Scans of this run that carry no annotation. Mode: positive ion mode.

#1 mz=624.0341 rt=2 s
mz_values = np.array([622.0294,540.0054,477.9864])
intensity_values = np.array([100,14,4])

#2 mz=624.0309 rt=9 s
mz_values = np.array([622.0285,540.0051,477.9894,558.0145,475.9966])
intensity_values = np.array([100,15,7,5,4])

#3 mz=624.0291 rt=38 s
mz_values = np.array([622.0289,540.0067,477.9886])
intensity_values = np.array([100,11,5])

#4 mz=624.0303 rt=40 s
mz_values = np.array([622.0282,540.0051,477.9884,558.0157,475.9929])
intensity_values = np.array([100,12,7,4,4])

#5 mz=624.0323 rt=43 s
mz_values = np.array([622.0287,540.0037,477.9908,558.0148])
intensity_values = np.array([100,13,6,5])

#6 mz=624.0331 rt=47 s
mz_values = np.array([622.0281,540.0040,477.9885,558.0175])
intensity_values = np.array([100,14,6,5])

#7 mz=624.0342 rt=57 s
mz_values = np.array([622.0287,540.0071,475.9910,624.0318,477.9856])
intensity_values = np.array([100,13,5,5,4])

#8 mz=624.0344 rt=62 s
mz_values = np.array([622.0284,540.0073,477.9896,558.0167])
intensity_values = np.array([100,13,5,5])

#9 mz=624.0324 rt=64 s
mz_values = np.array([622.0290,540.0043,477.9902,393.9669])
intensity_values = np.array([100,11,6,4])

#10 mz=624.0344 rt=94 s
mz_values = np.array([622.0275,540.0053,558.0168,477.9890])
intensity_values = np.array([100,15,5,5])

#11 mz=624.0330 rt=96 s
mz_values = np.array([622.0283,540.0055,558.0150,477.9884])
intensity_values = np.array([100,12,5,4])

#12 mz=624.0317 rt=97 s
mz_values = np.array([622.0284,540.0046,477.9880])
intensity_values = np.array([100,14,6])

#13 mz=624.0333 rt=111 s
mz_values = np.array([622.0292,540.0068,477.9876,558.0144])
intensity_values = np.array([100,14,5,4])

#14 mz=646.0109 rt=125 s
mz_values = np.array([644.0038,406.8811,354.9437,211.0941,524.0432,465.0117,409.9550,307.0080,334.6864,354.0631,646.0124,211.1375,500.9763,252.0046,270.1058,377.9057,159.0680,452.3867,466.7859,199.0710,225.1152,414.4390,428.0323,573.0390,170.0029,441.9330,480.9523,136.0660,272.1683,573.5632,335.9328,400.9773,546.1445,611.2545,496.9575,558.9203])
intensity_values = np.array([100,14,13,13,13,12,12,12,12,12,12,12,11,11,11,11,11,11,11,10,10,10,10,10,10,10,10,10,10,10,10,9,9,9,9,9])

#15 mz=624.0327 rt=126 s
mz_values = np.array([622.0277,540.0036,477.9887,558.0136,475.9923,393.9692])
intensity_values = np.array([100,14,5,5,4,4])

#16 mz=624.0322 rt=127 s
mz_values = np.array([622.0285,540.0038,558.0157,477.9853])
intensity_values = np.array([100,12,6,5])

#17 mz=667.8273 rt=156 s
mz_values = np.array([622.0250,198.0837,169.0959,159.0819,623.0386,542.2490,216.0968,141.1038,274.9319,230.1158,534.9403,613.2720,552.3101,441.2156,432.0354,268.9196,359.6988,460.6528,349.1761,497.0592,645.8134,419.4739,454.6879,366.1708,435.1892,623.2892,653.6714,213.1549,392.0525,396.1892,442.5019,517.7881,558.6283,478.1062,455.6857,563.6066])
intensity_values = np.array([100,20,19,18,16,16,15,14,14,13,13,13,13,13,12,12,12,12,12,12,12,11,11,11,11,11,11,11,11,11,11,11,11,11,11,11])

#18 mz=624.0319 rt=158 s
mz_values = np.array([622.0286,540.0060,477.9884,558.0150])
intensity_values = np.array([100,15,6,5])

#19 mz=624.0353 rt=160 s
mz_values = np.array([622.0286,540.0039,477.9884])
intensity_values = np.array([100,12,6])

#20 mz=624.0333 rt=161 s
mz_values = np.array([622.0287,540.0042,558.0135,477.9886])
intensity_values = np.array([100,14,5,4])

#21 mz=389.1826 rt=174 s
mz_values = np.array([120.0811,110.0713,149.0240,167.0912,371.2108,239.1153,103.0527,129.1009,197.1003,195.0893,354.1918,166.0839,341.2370,158.0854,179.0933,328.1707,376.6704,205.9754,176.0842,309.1350,367.6917,380.6649,304.8668,353.2020,95.0625,115.0854,236.9756,162.0891,197.1713,204.9085,247.9390,283.1029,371.9860,229.9633,230.1173,288.9155])
intensity_values = np.array([100,36,33,29,27,26,26,24,24,22,22,21,20,19,19,18,17,17,16,16,16,16,16,16,16,16,16,16,16,16,16,15,15,15,15,15])

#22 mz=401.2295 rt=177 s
mz_values = np.array([129.1015,300.1488,187.0779,110.0710,199.0729,136.0779,201.1272,115.9629,141.1014,261.1577,395.9672,353.9615,212.1380,198.0330,230.1525,357.2493,205.1023,244.1274,295.1964,222.1003,327.0826,254.9287,286.7411,399.6508,188.1116,260.1990,358.2469,113.1044,181.1270,243.0961,325.2243,216.1026,273.8998,397.1998,125.0315,206.0440])
intensity_values = np.array([100,28,26,24,24,22,22,21,20,20,20,20,19,19,19,18,17,17,17,16,16,15,15,15,15,15,14,14,14,14,14,14,14,14,14,14])

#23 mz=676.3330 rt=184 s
mz_values = np.array([203.1029,231.0975,129.1018,185.0926,230.1120,240.1321,258.1082,217.0817,313.1852,465.2174,106.0485,187.0699,140.0695,464.7184,258.1443,507.2622,183.1485,442.2267,416.1900,525.2648,601.2892,424.2180,332.1449,619.3103,195.0753,386.1970,543.2714,359.1566,212.1032,168.0643,187.1423,216.1334,368.1939,159.0758,369.1748,211.1414])
intensity_values = np.array([100,76,68,37,33,33,32,29,29,28,26,25,23,23,23,22,20,20,20,19,19,18,18,17,17,17,16,16,16,16,15,15,14,14,14,14])

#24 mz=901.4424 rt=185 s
mz_values = np.array([901.4438,231.0970,313.1829,129.1017,831.3878,741.8636,240.1312,589.2420,804.0765,325.1777,203.1017,386.1996,187.0704,258.1376,895.7495,824.0869,514.2636,332.1396,831.9341,619.3107,543.2768,834.9605,823.4226,212.1011,895.4354,685.3336,465.2090,866.7894,521.2610,656.3496,363.1544,677.3387,491.2097,895.4826,649.8453,813.3737])
intensity_values = np.array([100,47,45,45,42,37,35,27,25,25,25,25,24,24,23,21,21,20,20,20,19,19,19,18,18,18,18,18,18,17,17,17,16,16,16,16])

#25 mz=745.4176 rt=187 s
mz_values = np.array([745.4244,258.1070,102.0558,470.3081,440.1146,481.2489,253.1637,399.2280,595.8870,326.1631,608.3840,441.2510,501.7732,447.7799,339.2236,302.7440,732.0302,677.3251,98.0625,469.9945,540.6605,457.9529,630.8345,663.2109,374.1927,416.7351,514.0000,564.5378,642.7520,466.1967,529.6708,113.0703,391.8712,569.2380,361.0891,434.4463])
intensity_values = np.array([100,20,18,16,15,14,14,13,13,13,13,13,12,12,12,12,11,11,11,11,11,10,10,10,10,10,10,10,10,10,10,10,10,10,9,9])

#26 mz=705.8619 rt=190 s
mz_values = np.array([203.1013,231.0951,705.8589,230.1482,129.1022,226.1214,198.0850,589.2429,230.1124,140.0670,185.0910,199.1093,644.0035,594.3229,240.1337,467.2146,483.2065,213.0878,557.2900,110.0674,426.2122,359.1835,638.2892,187.1440,592.9754,592.3013,327.2067,296.1584,457.7050,458.2272,101.0670,168.0641,215.1363,592.6457,167.0909,465.1965])
intensity_values = np.array([100,93,68,65,61,53,51,49,47,40,39,39,39,37,36,36,34,34,32,30,29,29,28,28,28,27,27,27,26,26,26,26,26,25,25,25])

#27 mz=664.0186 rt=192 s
mz_values = np.array([187.1445,622.0303,592.6502,129.1009,199.1035,592.9935,593.3088,227.1023,131.0805,547.9551,623.0319,268.1617,327.2033,215.1395,226.1506,360.1337,171.1134,558.2985,143.1193,188.1435,313.1748,630.3500,543.5662,652.3900,359.1913,431.0929,592.3141,451.5362,245.1237,491.5726,649.3030,372.2167,270.1450,502.8221,438.2437,544.3645])
intensity_values = np.array([100,58,42,39,35,24,23,23,22,22,22,21,21,20,18,18,17,17,17,16,16,16,16,16,16,15,15,15,15,15,15,14,14,14,13,13])

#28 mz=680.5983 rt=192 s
mz_values = np.array([622.0367,115.0876,136.0717,212.1411,231.1019,258.1446,129.1010,676.3452,591.3148,311.1837,579.2954,642.9491,678.8889,183.0796,445.7021,513.9260,230.1507,494.2724,521.3176,586.6346,230.1145,323.1403,537.8139,595.8776,203.1030,381.1353,607.2460,616.3034,676.0967,678.2946,441.2136,197.1112,574.2895,110.0685,327.1704,419.9103])
intensity_values = np.array([100,26,26,21,20,20,20,20,19,18,17,17,16,16,16,16,16,16,16,16,16,16,16,16,15,15,15,15,15,15,15,15,15,14,14,14])

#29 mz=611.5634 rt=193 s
mz_values = np.array([129.1027,240.1339,203.1038,136.0753,185.0862,231.0976,313.1916,183.1479,207.1063,214.1198,386.1966,286.1313,443.2447,140.0702,355.1566,360.2234,332.1496,158.0827,212.1035,223.1190,416.1794,486.2624,392.2124,455.7100,455.2060,368.1936,137.0765,442.2318,216.1362,159.0728,226.1556,385.2220,326.1992,230.1097,344.1814,173.1284])
intensity_values = np.array([100,76,63,57,41,39,37,37,36,35,34,34,33,30,30,30,28,27,27,26,26,26,25,25,24,24,24,23,23,22,22,22,22,21,21,21])

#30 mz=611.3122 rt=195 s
mz_values = np.array([129.1020,203.1016,240.1329,214.1182,231.0955,215.1045,230.1105,342.1272,355.1658,185.0897,187.1420,258.1443,558.2382,222.1218,140.0718,258.1069,341.1851,204.1055,368.1973,216.1347,416.7109,424.2158,525.2696,266.1487,323.1797,198.1219,500.2439,416.2095,519.2425,601.3071,470.2321,241.0901,158.0819,552.2730,487.2667,516.2271])
intensity_values = np.array([100,83,65,53,43,41,37,35,34,33,32,30,29,27,27,27,26,26,26,25,25,24,24,23,23,23,22,22,22,22,22,22,21,21,21,21])

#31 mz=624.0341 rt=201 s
mz_values = np.array([622.0286,540.0066,558.0142,477.9894])
intensity_values = np.array([100,11,5,4])

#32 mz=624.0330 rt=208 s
mz_values = np.array([622.0290,540.0045,477.9913,558.0174,624.0298,475.9939])
intensity_values = np.array([100,10,6,4,4,4])

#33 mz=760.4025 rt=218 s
mz_values = np.array([129.1017,760.4027,244.1275,226.1181,544.2063,245.1236,679.3799,344.1271,457.3158,136.0739,213.0873,391.1964,275.2057,711.6901,185.0928,295.1342,748.4257,240.1292,370.1766,130.1039,139.0853,215.1387,227.0686,755.0636,545.2159,102.0535,729.0876,482.2284,747.9956,104.0531,258.1389,516.3872,235.1183,719.4058,342.1770,268.1303])
intensity_values = np.array([100,51,39,33,20,19,19,18,18,18,18,17,17,17,16,16,15,15,14,14,14,14,14,13,13,13,13,13,12,12,12,11,11,11,11,11])

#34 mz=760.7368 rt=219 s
mz_values = np.array([129.1010,760.7353,244.1285,226.1188,209.0896,213.0876,240.1344,201.0837,630.3398,544.2087,447.1579,706.0207,679.3820,275.2057,337.1522,387.1656,184.1060,754.7162,344.2293,673.3463,718.3796,130.1081,596.8397,625.9006,497.3098,521.4947,457.3185,373.1745,633.3163,373.1886,470.2205,561.3667,748.7144,754.3978,156.0676,544.8055])
intensity_values = np.array([100,49,44,38,37,29,28,26,20,20,18,17,16,16,16,16,16,16,15,15,15,15,15,14,14,14,13,13,12,12,12,12,12,12,12,12])

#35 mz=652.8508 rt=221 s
mz_values = np.array([129.1014,169.1323,573.8401,169.0961,268.1670,167.0821,574.3382,141.1013,197.1293,264.1337,157.0986,175.1151,240.1328,199.1055,382.8909,475.7748,337.1871,226.1190,116.0740,184.1017,476.2709,244.1334,258.1479,543.7825,242.0912,269.1750,155.0846,447.2269,437.2488,424.2570,476.7958,383.2272,432.2401,311.1331,259.0993,355.1923])
intensity_values = np.array([100,83,56,52,48,43,42,39,38,38,35,34,34,33,32,32,32,30,26,25,25,25,24,24,23,23,22,21,21,20,20,20,20,19,19,19])

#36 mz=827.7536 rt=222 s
mz_values = np.array([129.1017,226.1192,244.1272,240.1328,213.0853,216.1315,827.7614,217.0816,258.1097,619.3029,344.1302,544.2061,209.0895,187.0717,355.1605,187.1432,773.8913,415.1655,313.1883,183.1479,672.3242,543.2689,230.1095,159.0737,185.0900,102.0560,585.2481,386.2012,515.2683,167.1145,227.1210,284.1277,442.2293,774.3977,785.4012,656.3492])
intensity_values = np.array([100,32,23,16,11,9,9,9,8,8,8,8,8,7,7,7,7,7,7,6,6,6,6,6,6,6,5,5,5,5,5,5,5,5,5,5])

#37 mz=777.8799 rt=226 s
mz_values = np.array([316.1138,227.0653,245.0759,387.1501,288.1170,187.0706,133.0613,317.1173,270.1061,244.0906,189.0883,258.1075,201.0856,388.1573,215.1041,286.1013,143.1192,286.1417,190.0959,298.1030,262.1030,144.0643,129.0993,371.1171,226.0790,199.0707,369.1398,217.0802,268.0891,102.0556,228.0692,187.1095,246.0769,185.0905,202.0873,229.1206])
intensity_values = np.array([100,90,51,47,40,26,24,22,21,20,20,18,17,16,14,14,14,12,12,12,11,11,11,10,10,10,10,9,9,9,8,8,8,8,8,8])

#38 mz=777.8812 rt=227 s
mz_values = np.array([316.1127,387.1474,227.0663,245.0763,288.1174,244.0941,133.0607,187.0706,317.1175,159.0751,258.1096,286.1060,228.0692,201.0874,189.0844,388.1518,341.1455,199.0721,143.1176,318.1160,171.1135,373.1329,217.0825,502.1820,130.0496,102.0564,129.1017,112.0418,161.0897,144.0638,240.1328,115.0853,215.0993,134.0650,171.0776,187.1068])
intensity_values = np.array([100,62,60,33,25,22,22,18,16,16,16,15,15,15,15,13,13,12,12,12,11,11,11,11,10,10,10,9,9,9,9,9,8,8,8,8])

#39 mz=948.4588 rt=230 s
mz_values = np.array([316.1135,387.1500,227.0653,245.0755,301.1529,288.1177,948.4514,388.1492,211.1421,246.0777,317.1151,258.1053,486.2127,187.1054,143.1173,215.1031,215.1325,446.2241,169.0974,318.1124,130.0526,298.0972,341.1440,199.0693,284.1286,369.1365,836.3472,302.1535,187.0686,815.3886,611.2936,189.0838,792.4163,865.4106,225.1320,289.1207])
intensity_values = np.array([100,80,53,23,21,19,17,15,13,12,11,11,11,9,9,9,9,9,8,8,8,8,8,8,8,7,7,7,7,7,7,7,7,7,7,7])

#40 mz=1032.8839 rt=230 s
mz_values = np.array([316.1136,387.1514,201.0860,347.1553,227.0646,245.0772,258.1084,288.1186,329.1438,187.0715,388.1544,219.0973,241.0825,486.2148,330.1565,301.1141,317.1170,215.1031,520.1770,102.0557,230.1117,558.2147,385.1403,330.1333,540.2200,187.1083,687.2501,202.0904,369.1410,373.1355,389.1604,441.1780,283.0993,503.1945,213.0883,240.1005])
intensity_values = np.array([100,80,43,43,39,36,34,33,30,21,21,18,16,16,14,13,12,12,12,11,11,11,10,10,10,10,10,9,9,9,9,9,9,9,9,9])

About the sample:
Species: Mus musculus
Mass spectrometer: maXis
Preparation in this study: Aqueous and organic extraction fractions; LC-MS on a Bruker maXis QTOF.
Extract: aqueous
Dataset: Mouse dataset
